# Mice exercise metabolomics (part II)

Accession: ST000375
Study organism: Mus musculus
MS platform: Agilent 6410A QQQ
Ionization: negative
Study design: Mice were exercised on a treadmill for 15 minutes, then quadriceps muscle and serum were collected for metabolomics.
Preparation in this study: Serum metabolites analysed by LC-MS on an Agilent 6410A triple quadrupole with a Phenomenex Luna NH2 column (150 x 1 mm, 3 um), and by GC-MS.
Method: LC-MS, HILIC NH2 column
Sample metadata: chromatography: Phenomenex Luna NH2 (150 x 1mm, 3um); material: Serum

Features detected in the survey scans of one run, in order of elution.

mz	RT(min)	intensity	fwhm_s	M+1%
1118.917	16.44	1.5e3	26	62
1081.959	16.44	1.5e3	46	69
1169.851	16.44	1.4e3	8	66
507.223	16.46	3.3e3	14	-
267.052	16.46	2.2e3	16	-
220.897	16.46	1.6e3	10	-
147.042	16.48	5.9e3	6	-
729.964	16.48	4.5e3	6	35
699.012	16.48	3.4e3	10	-
713.983	16.48	3.1e3	39	64
424.948	16.48	2.9e3	12	-
751.944	16.48	2.6e3	9	55
172.969	16.48	2.3e3	6	-
212.996	16.48	1.7e3	7	-
767.920	16.48	1.5e3	13	-
258.020	16.48	1.5e3	7	-
1044.008	16.48	1.4e3	15	-
692.009	16.49	6.0e3	7	35
157.024	16.49	3.8e3	4	-
141.027	16.49	2.4e3	7	-
236.999	16.49	2.4e3	6	-
701.005	16.49	2.3e3	6	-
71.025	16.49	2.0e3	5	-
677.034	16.49	2.0e3	7	-
73.041	16.49	1.8e3	5	-
187.107	16.49	1.7e3	5	-
440.927	16.49	1.7e3	10	-
149.021	16.49	1.5e3	7	-
685.029	16.49	1.3e3	5	-
663.054	16.49	1.3e3	7	-
368.991	16.51	6.0e3	7	-
112.052	16.51	5.0e3	4	-
113.037	16.51	4.9e3	6	-
135.040	16.51	3.5e3	6	-
370.988	16.51	2.8e3	5	-
191.118	16.51	1.8e3	5	-
229.022	16.51	1.7e3	7	-
394.957	16.51	1.6e3	9	-
145.026	16.53	4.6e3	4	-
165.051	16.53	2.9e3	5	-
207.079	16.53	2.5e3	6	-
248.983	16.53	2.5e3	7	-
374.991	16.53	2.4e3	5	-
69.046	16.53	1.7e3	6	-
116.974	16.53	1.4e3	6	-
259.031	16.54	2.9e3	8	-
488.926	16.54	2.4e3	18	-
138.953	16.54	1.9e3	7	-
809.951	16.54	1.4e3	12	40
283.271	16.54	1.4e3	11	-
504.910	16.54	1.4e3	12	-
487.933	16.54	1.3e3	9	-
756.018	16.56	1.3e3	9	-
464.950	16.58	5.7e3	11	22
561.914	16.58	2.7e3	8	-
470.960	16.58	2.6e3	11	-
171.073	16.58	2.4e3	7	-
562.925	16.58	2.0e3	7	-
472.950	16.58	1.9e3	35	-
524.889	16.58	1.8e3	12	-
824.934	16.58	1.7e3	6	-
615.847	16.58	1.6e3	8	-
449.980	16.58	1.6e3	11	-
480.927	16.58	1.5e3	11	-
555.842	16.58	1.4e3	16	-
519.879	16.58	1.4e3	15	-
862.886	16.58	1.3e3	12	-
846.924	16.59	1.4e3	10	-
190.888	16.59	1.3e3	8	-
433.001	16.61	2.5e3	7	-
546.938	16.61	2.3e3	9	-
793.976	16.61	1.9e3	10	49
584.894	16.61	1.8e3	7	-
300.016	16.61	1.6e3	10	-
159.119	16.61	1.5e3	5	-
276.852	16.61	1.4e3	6	-
170.898	16.61	1.3e3	9	-
637.824	16.61	1.3e3	9	-
164.017	16.63	2.7e3	17	-
248.975	16.63	2.6e3	71	-
508.915	16.63	1.7e3	13	-
485.935	16.63	1.5e3	10	-
273.074	16.63	1.4e3	4	-
330.036	16.64	4.7e3	22	-
154.921	16.64	2.7e3	19	-
539.863	16.64	2.5e3	11	-
256.029	16.64	1.9e3	9	-
481.920	16.64	1.8e3	7	-
523.887	16.64	1.7e3	6	-
413.016	16.64	1.6e3	5	-
168.842	16.64	1.5e3	9	-
223.061	16.64	1.4e3	25	-
356.994	16.66	3.8e3	28	-
354.005	16.66	1.7e3	25	-
352.012	16.68	4.4e3	29	-
226.992	16.68	2.4e3	9	-
471.953	16.68	1.5e3	6	-
275.089	16.68	1.5e3	6	-
627.106	16.68	1.4e3	9	-
288.955	16.68	1.4e3	5	-
267.044	16.68	1.3e3	14	-
254.013	16.69	4.6e3	31	-
711.992	16.69	3.4e3	7	-
383.962	16.69	2.7e3	8	-
122.030	16.69	2.4e3	6	-
301.879	16.69	1.3e3	5	-
957.939	16.71	4.0e3	59	-
382.964	16.71	3.7e3	11	-
755.949	16.71	2.1e3	4	48
422.952	16.71	1.6e3	10	-
392.966	16.71	1.6e3	8	-
981.993	16.73	2.0e3	10	-
978.956	16.73	1.9e3	8	-
703.017	16.73	1.5e3	8	-
439.919	16.74	4.5e3	11	28
138.944	16.74	3.6e3	34	-
273.009	16.74	3.2e3	8	-
168.838	16.74	2.7e3	31	-
408.970	16.74	2.7e3	26	30
360.073	16.74	2.6e3	6	-
417.935	16.74	1.9e3	11	-
457.890	16.74	1.8e3	9	-
170.835	16.76	4.4e3	28	-
132.941	16.76	2.2e3	13	-
422.959	16.76	1.5e3	9	-
140.966	16.76	1.3e3	14	-
726.977	16.78	3.9e3	14	-
172.963	16.78	3.6e3	15	-
659.070	16.78	2.3e3	11	-
141.021	16.78	2.3e3	14	-
771.940	16.78	1.8e3	12	-
749.960	16.78	1.5e3	11	-
383.058	16.78	1.5e3	6	-
220.890	16.79	3.2e3	34	-
141.018	16.79	3.1e3	73	-
764.939	16.79	1.7e3	8	-
499.929	16.79	1.6e3	23	-
786.914	16.79	1.5e3	18	64
175.042	16.81	6.4e3	47	-
439.923	16.81	4.7e3	15	-
957.969	16.81	3.6e3	22	-
59.017	16.81	2.9e3	87	-
337.035	16.81	1.6e3	15	-
966.000	16.83	4.4e3	22	-
121.032	16.83	4.0e3	8	-
216.984	16.83	3.9e3	10	-
390.997	16.83	3.2e3	14	22
733.981	16.83	2.9e3	11	-
417.941	16.83	2.1e3	17	-
116.967	16.83	1.6e3	36	-
174.831	16.83	1.5e3	27	-
122.970	16.83	1.5e3	23	-
165.021	16.84	3.4e3	6	-
204.917	16.84	2.3e3	12	-
154.951	16.84	2.3e3	14	-
236.864	16.84	1.8e3	23	-
426.945	16.84	1.5e3	11	-
497.884	16.84	1.3e3	17	42
137.027	16.86	5.3e3	8	11
583.258	16.86	5.2e3	10	38
463.306	16.86	2.4e3	10	36
164.014	16.86	1.6e3	19	-
495.891	16.86	1.6e3	15	-
487.283	16.86	1.5e3	16	-
249.032	16.86	1.4e3	15	-
457.896	16.88	1.9e3	11	-
247.043	16.89	3.2e3	23	-
172.833	16.89	3.1e3	29	-
966.999	16.89	1.8e3	22	-
981.020	16.91	6.6e3	22	-
996.011	16.91	2.4e3	22	33
956.975	16.91	2.1e3	22	-
457.952	16.91	1.9e3	7	-
805.986	16.93	2.9e3	22	-
114.934	16.94	2.7e3	6	-
150.894	16.94	1.9e3	6	-
261.009	16.96	3.7e3	8	-
480.930	16.96	1.3e3	5	-
261.073	16.98	2.0e3	19	-
427.004	16.99	2.6e3	7	-
204.916	16.99	1.4e3	12	-
295.032	17.01	4.6e3	8	24
486.941	17.01	2.5e3	23	-
470.970	17.03	2.2e3	10	-
581.242	17.03	1.7e3	10	47
433.010	17.06	2.9e3	26	-
413.030	17.06	1.3e3	12	-
78.962	17.08	4.9e3	26	-
154.934	17.08	4.9e3	19	-
255.236	17.08	3.6e3	29	-
246.995	17.08	1.9e3	10	-
156.929	17.08	1.9e3	17	-
442.987	17.08	1.6e3	7	-
427.007	17.09	3.3e3	8	-
982.013	17.09	1.8e3	22	-
448.984	17.11	4.7e3	29	24
214.893	17.11	1.6e3	14	-
502.921	17.11	1.4e3	13	-
584.915	17.13	1.5e3	20	-
232.904	17.14	6.0e3	12	-
